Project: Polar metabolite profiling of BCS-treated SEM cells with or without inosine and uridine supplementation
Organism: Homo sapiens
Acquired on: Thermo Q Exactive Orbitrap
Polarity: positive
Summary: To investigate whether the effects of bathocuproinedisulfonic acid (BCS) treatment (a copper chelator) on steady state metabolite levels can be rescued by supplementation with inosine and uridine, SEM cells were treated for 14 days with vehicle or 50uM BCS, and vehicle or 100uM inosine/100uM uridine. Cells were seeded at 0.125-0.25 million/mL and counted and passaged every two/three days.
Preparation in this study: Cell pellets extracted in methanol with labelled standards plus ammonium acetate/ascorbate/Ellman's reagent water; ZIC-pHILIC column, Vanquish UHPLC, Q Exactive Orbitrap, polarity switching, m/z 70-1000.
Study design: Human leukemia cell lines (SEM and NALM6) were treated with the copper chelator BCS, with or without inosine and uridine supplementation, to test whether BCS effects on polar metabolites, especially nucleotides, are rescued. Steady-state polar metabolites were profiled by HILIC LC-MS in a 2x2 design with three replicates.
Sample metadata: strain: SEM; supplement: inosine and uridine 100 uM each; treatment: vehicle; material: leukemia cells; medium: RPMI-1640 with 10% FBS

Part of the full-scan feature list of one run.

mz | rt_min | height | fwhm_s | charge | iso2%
447.346 | 14.19 | 3.5e4 | 39 | - | -
709.934 | 14.21 | 2.5e5 | 90 | - | -
256.263 | 14.21 | 4.4e4 | 74 | - | -
161.165 | 14.21 | 4.1e4 | 7 | - | -
468.389 | 14.21 | 4.0e4 | 52 | - | -
337.329 | 14.21 | 3.3e4 | 43 | - | -
370.331 | 14.21 | 3.1e4 | 23 | - | -
461.206 | 14.21 | 3.1e4 | 17 | - | -
711.935 | 14.23 | 3.6e4 | 11 | - | -
284.294 | 14.23 | 3.3e4 | 7 | - | -
291.252 | 14.23 | 3.1e4 | 16 | - | -
234.149 | 14.23 | 3.1e4 | 27 | - | -
175.182 | 14.25 | 1.1e5 | 12 | - | -
827.922 | 14.25 | 7.1e4 | 58 | - | -
531.059 | 14.25 | 4.9e4 | 33 | - | -
649.464 | 14.25 | 3.3e4 | 23 | - | -
710.220 | 14.27 | 2.1e5 | 46 | - | -
710.650 | 14.27 | 5.7e4 | 19 | - | -
827.753 | 14.27 | 4.2e4 | 16 | - | -
147.055 | 14.27 | 3.7e4 | 12 | - | -
222.149 | 14.27 | 3.3e4 | 36 | - | -
368.263 | 14.27 | 3.1e4 | 22 | - | -
432.280 | 14.29 | 3.9e4 | 123 | - | -
343.295 | 14.29 | 3.5e4 | 27 | - | -
435.219 | 14.33 | 4.5e4 | 142 | - | -
706.224 | 14.33 | 4.4e4 | 18 | - | -
277.179 | 14.33 | 3.6e4 | 56 | - | -
130.123 | 14.33 | 3.2e4 | 25 | - | -
254.211 | 14.33 | 3.0e4 | 11 | - | -
828.256 | 14.35 | 1.0e5 | 73 | - | -
706.081 | 14.35 | 7.3e4 | 15 | - | -
177.126 | 14.35 | 3.2e4 | 8 | - | -
141.091 | 14.35 | 3.1e4 | 19 | - | -
307.267 | 14.37 | 3.1e4 | 22 | - | -
274.274 | 14.37 | 2.9e4 | 16 | - | -
189.135 | 14.39 | 1.6e5 | 28 | - | -
380.337 | 14.39 | 3.1e4 | 21 | - | -
709.790 | 14.41 | 2.1e5 | 104 | - | -
175.179 | 14.41 | 8.1e4 | 7 | - | -
526.104 | 14.41 | 6.6e4 | 38 | - | -
391.960 | 14.41 | 6.1e4 | 87 | - | -
621.067 | 14.41 | 5.3e4 | 12 | - | -
279.101 | 14.41 | 3.2e4 | 7 | - | -
993.304 | 14.43 | 7.7e4 | 6 | - | -
232.093 | 14.43 | 3.2e4 | 29 | - | -
172.170 | 14.43 | 3.2e4 | 58 | - | -
280.100 | 14.43 | 3.1e4 | 10 | - | -
254.084 | 14.43 | 2.9e4 | 9 | - | -
710.077 | 14.45 | 2.3e5 | 115 | - | -
714.725 | 14.45 | 3.2e4 | 10 | - | -
310.310 | 14.45 | 3.1e4 | 39 | - | -
438.220 | 14.45 | 2.9e4 | 12 | - | -
161.165 | 14.45 | 2.9e4 | 62 | - | -
828.591 | 14.47 | 5.9e4 | 12 | - | -
282.279 | 14.47 | 3.2e4 | 7 | - | -
119.086 | 14.49 | 2.1e5 | 40 | - | -
621.192 | 14.49 | 1.4e5 | 30 | - | -
827.755 | 14.49 | 4.1e4 | 11 | - | -
210.185 | 14.49 | 3.0e4 | 28 | - | -
89.079 | 14.51 | 3.1e4 | 9 | - | -
198.113 | 14.53 | 2.9e4 | 32 | - | -
179.035 | 14.57 | 3.2e4 | 35 | - | -
75.100 | 14.57 | 2.9e4 | 70 | - | -
712.076 | 14.62 | 4.9e4 | 34 | - | -
219.057 | 14.62 | 3.9e4 | 17 | - | -
272.185 | 14.62 | 3.7e4 | 28 | - | -
189.196 | 14.62 | 3.1e4 | 24 | - | -
618.198 | 14.64 | 9.1e4 | 5 | - | -
621.067 | 14.64 | 4.6e4 | 17 | - | -
621.944 | 14.64 | 3.0e4 | 15 | - | -
710.506 | 14.68 | 7.0e4 | 50 | - | -
247.093 | 14.68 | 4.7e4 | 9 | - | -
993.906 | 14.68 | 4.6e4 | 22 | - | -
617.822 | 14.74 | 8.6e4 | 7 | 2 | -
119.086 | 14.78 | 1.8e5 | 7 | - | -
160.076 | 14.78 | 8.7e4 | 105 | - | -
621.568 | 14.84 | 1.2e5 | 7 | - | -
147.076 | 14.86 | 1.9e5 | 7 | - | -
249.108 | 14.86 | 8.7e4 | 7 | - | -
166.071 | 14.86 | 8.2e4 | 7 | - | -
828.590 | 14.88 | 5.1e4 | 66 | - | -
118.090 | 14.94 | 3.8e4 | 176 | - | -
368.264 | 14.94 | 3.1e4 | 9 | - | -
418.961 | 14.94 | 3.0e4 | 79 | - | -
133.097 | 14.98 | 3.4e4 | 185 | - | -
710.650 | 15.02 | 3.4e4 | 21 | - | -
119.086 | 15.06 | 1.8e5 | 15 | - | -
430.000 | 15.06 | 1.4e5 | 23 | - | -
434.956 | 15.08 | 9.6e4 | 16 | - | -
456.938 | 15.08 | 6.4e4 | 21 | - | -
706.225 | 15.10 | 5.3e4 | 15 | - | -
450.930 | 15.10 | 4.9e4 | 17 | - | -
621.819 | 15.21 | 4.6e4 | 31 | - | -
119.086 | 15.25 | 1.9e5 | 15 | - | -
163.050 | 15.33 | 2.9e4 | 81 | - | -
244.023 | 15.39 | 6.2e4 | 195 | - | -
251.047 | 15.45 | 3.0e4 | 72 | - | -
396.394 | 15.47 | 3.0e4 | 26 | - | -
993.907 | 15.47 | 3.0e4 | 23 | - | -
119.086 | 15.51 | 2.1e5 | 73 | - | -
